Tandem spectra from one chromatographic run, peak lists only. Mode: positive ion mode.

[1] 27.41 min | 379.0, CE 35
Dominant (>70%): 311.0
Major (30-70%): 310.0

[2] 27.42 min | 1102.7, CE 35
Dominant (>70%): 665.3
Major (30-70%): 666.3, 1084.6
Minor (10-30%): 485.3, 486.2, 647.2, 648.3, 892.4, 1044.3, 1083.5
Trace (<10%): 339.2, 504.3, 514.3, 607.3, 608.3, 891.3, 893.5, 971.5, 989.7, 1043.4

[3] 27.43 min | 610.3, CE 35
Dominant (>70%): 397.2, 448.2
Minor (10-30%): 195.2, 365.2, 368.1, 398.3, 436.1, 449.3, 577.3
Trace (<10%): 236.2, 578.3

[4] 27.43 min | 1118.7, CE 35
Dominant (>70%): 827.7
Major (30-70%): 1073.6
Minor (10-30%): 562.3, 977.8
Trace (<10%): 1082.5

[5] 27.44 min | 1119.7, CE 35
Dominant (>70%): 668.6, 820.6, 1008.9, 1101.7
Major (30-70%): 947.8, 990.8

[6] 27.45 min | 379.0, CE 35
Dominant (>70%): 311.0
Major (30-70%): 310.0

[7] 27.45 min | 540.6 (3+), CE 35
Dominant (>70%): 471.8
Major (30-70%): 395.9, 419.1, 479.8, 858.4
Minor (10-30%): 197.4, 219.4, 300.4, 316.1, 326.8, 440.9, 469.1, 473.0, 496.7, 507.8, 522.7, 523.3, 626.0

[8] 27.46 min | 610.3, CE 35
Dominant (>70%): 397.2, 448.3
Major (30-70%): 398.3, 449.2
Minor (10-30%): 195.1, 368.3, 436.1, 577.3
Trace (<10%): 236.2, 365.2, 366.3, 437.2, 578.3

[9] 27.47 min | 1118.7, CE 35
Dominant (>70%): 1044.7
Major (30-70%): 420.2, 1100.8

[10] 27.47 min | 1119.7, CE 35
Dominant (>70%): 957.4, 1079.9
Major (30-70%): 1082.3, 1102.6
Minor (10-30%): 653.6, 748.1, 782.5, 809.6
Trace (<10%): 421.2, 626.3

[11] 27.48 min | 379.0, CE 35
Dominant (>70%): 311.0
Major (30-70%): 310.1

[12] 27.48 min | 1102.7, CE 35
Dominant (>70%): 665.2
Major (30-70%): 647.3, 666.3, 1084.6
Minor (10-30%): 485.3, 486.2, 504.3, 607.3, 648.4, 892.4, 1043.6, 1044.5, 1083.7
Trace (<10%): 339.2, 487.2, 514.2, 608.2, 632.3, 893.5, 970.6, 971.6, 989.5, 1074.6

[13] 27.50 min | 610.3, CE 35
Dominant (>70%): 397.3, 448.2
Minor (10-30%): 195.1, 365.3, 368.2, 398.2, 436.2, 449.2, 577.2
Trace (<10%): 236.2, 366.3, 578.4

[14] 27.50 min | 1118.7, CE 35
Dominant (>70%): 1104.4
Minor (10-30%): 682.4, 938.7, 1012.4

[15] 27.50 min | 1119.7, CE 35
Dominant (>70%): 795.3, 811.4
Major (30-70%): 924.0, 975.2, 1008.4
Minor (10-30%): 907.4, 1075.9

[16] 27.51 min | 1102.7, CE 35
Dominant (>70%): 665.3, 666.3
Major (30-70%): 647.3, 1084.6
Minor (10-30%): 485.3, 486.2, 607.2, 648.2, 892.4, 1043.8, 1044.6, 1083.5
Trace (<10%): 339.1, 357.5, 487.3, 504.3, 608.4, 619.3, 891.4, 893.4, 971.5, 989.6, 1042.9, 1074.4

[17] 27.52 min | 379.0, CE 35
Dominant (>70%): 311.0
Major (30-70%): 309.9

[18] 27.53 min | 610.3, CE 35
Dominant (>70%): 397.3, 448.2
Minor (10-30%): 195.1, 365.3, 368.2, 398.3, 436.2, 449.2, 577.3, 578.3
Trace (<10%): 236.2, 366.3

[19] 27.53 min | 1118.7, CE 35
Dominant (>70%): 989.4, 1100.8
Major (30-70%): 550.5, 668.8, 794.4, 861.7, 1082.4
Minor (10-30%): 485.4, 987.9

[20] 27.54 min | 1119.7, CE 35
Dominant (>70%): 707.5
Major (30-70%): 666.8
Minor (10-30%): 459.1, 487.5, 748.4, 819.6, 957.4

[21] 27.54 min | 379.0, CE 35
Dominant (>70%): 311.0
Major (30-70%): 310.0

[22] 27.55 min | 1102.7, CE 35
Dominant (>70%): 665.2
Major (30-70%): 666.3, 1084.5
Minor (10-30%): 485.3, 486.3, 647.3, 648.4, 892.5, 1043.6, 1044.5, 1083.6
Trace (<10%): 339.2, 514.3, 607.4, 608.3, 632.2, 834.4, 891.5, 893.5, 989.4, 1073.9

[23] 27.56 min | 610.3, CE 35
Dominant (>70%): 397.3, 448.2
Minor (10-30%): 195.1, 365.3, 368.3, 398.3, 436.2, 449.2, 577.2
Trace (<10%): 236.2, 366.3, 578.3

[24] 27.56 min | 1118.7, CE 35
Dominant (>70%): 924.4
Major (30-70%): 583.3, 758.5, 848.2, 909.5, 1033.1, 1083.5
Minor (10-30%): 681.3, 1049.9

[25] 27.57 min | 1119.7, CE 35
Dominant (>70%): 680.5, 837.5
Major (30-70%): 487.1, 573.5, 894.4, 914.4, 990.6, 1091.8
Minor (10-30%): 391.5, 556.6, 622.1, 665.5, 783.5, 1087.5

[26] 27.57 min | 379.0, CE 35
Dominant (>70%): 310.9
Minor (10-30%): 309.9

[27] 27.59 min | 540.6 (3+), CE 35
Dominant (>70%): 736.4
Major (30-70%): 450.6, 522.5
Minor (10-30%): 264.0, 327.4, 396.2, 404.8, 448.4, 449.2, 482.2, 523.5, 530.9, 626.3, 679.9, 744.3
Trace (<10%): 304.3, 468.5, 484.9, 496.1, 533.8, 722.5

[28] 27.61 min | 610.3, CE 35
Dominant (>70%): 397.3, 448.2
Minor (10-30%): 195.1, 365.2, 368.1, 398.2, 436.2, 449.2, 577.3
Trace (<10%): 236.2, 578.3

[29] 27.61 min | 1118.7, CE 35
Dominant (>70%): 339.7, 512.3, 1100.3
Major (30-70%): 345.4, 502.5, 840.6, 944.4, 987.9, 1091.7

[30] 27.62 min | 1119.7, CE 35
Dominant (>70%): 859.0
Major (30-70%): 668.6, 863.5, 936.5, 1075.8, 1099.0
Minor (10-30%): 483.5, 695.0, 714.3, 736.0, 841.4

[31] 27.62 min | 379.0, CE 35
Dominant (>70%): 311.0
Minor (10-30%): 310.0

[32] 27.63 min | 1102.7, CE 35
Dominant (>70%): 665.3
Major (30-70%): 666.3, 1084.6
Minor (10-30%): 485.3, 486.3, 647.3, 648.4, 892.4, 1043.4, 1044.6, 1083.6
Trace (<10%): 339.2, 504.3, 607.3, 632.5, 891.3, 971.0

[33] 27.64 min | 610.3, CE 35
Dominant (>70%): 397.2, 448.3
Major (30-70%): 398.2
Minor (10-30%): 195.1, 365.2, 368.2, 436.2, 449.4, 577.3
Trace (<10%): 236.2, 366.3, 578.4

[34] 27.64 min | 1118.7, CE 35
Dominant (>70%): 591.3, 1006.2
Major (30-70%): 1096.3, 1100.7
Minor (10-30%): 692.0, 754.1, 819.6, 1091.2, 1101.9

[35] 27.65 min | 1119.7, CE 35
Dominant (>70%): 941.8, 1088.5, 1091.4
Major (30-70%): 488.1, 811.4, 972.2, 1104.4
Minor (10-30%): 705.0, 1020.6

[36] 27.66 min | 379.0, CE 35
Dominant (>70%): 310.9
Major (30-70%): 309.9

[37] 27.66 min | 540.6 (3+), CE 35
Dominant (>70%): 482.9, 487.9, 736.6
Major (30-70%): 522.5, 679.2
Minor (10-30%): 265.4, 274.3, 310.0, 314.6, 331.1, 348.8, 398.4, 475.4, 494.3, 507.2, 512.1, 512.9, 523.3, 682.8, 808.4
Trace (<10%): 172.7, 207.3, 327.3, 379.4, 481.0, 518.9, 628.0, 745.1, 937.7

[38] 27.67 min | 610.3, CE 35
Dominant (>70%): 397.3, 448.2
Minor (10-30%): 195.1, 365.2, 398.2, 436.3, 449.2, 577.3, 578.3
Trace (<10%): 236.1, 366.3, 368.2

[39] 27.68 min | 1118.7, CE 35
Dominant (>70%): 584.8, 1091.6
Major (30-70%): 500.2, 1005.8, 1103.1
Minor (10-30%): 723.5, 1033.1

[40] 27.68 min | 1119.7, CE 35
Dominant (>70%): 985.7, 1086.9, 1091.5
Major (30-70%): 405.3, 950.8
Minor (10-30%): 943.4

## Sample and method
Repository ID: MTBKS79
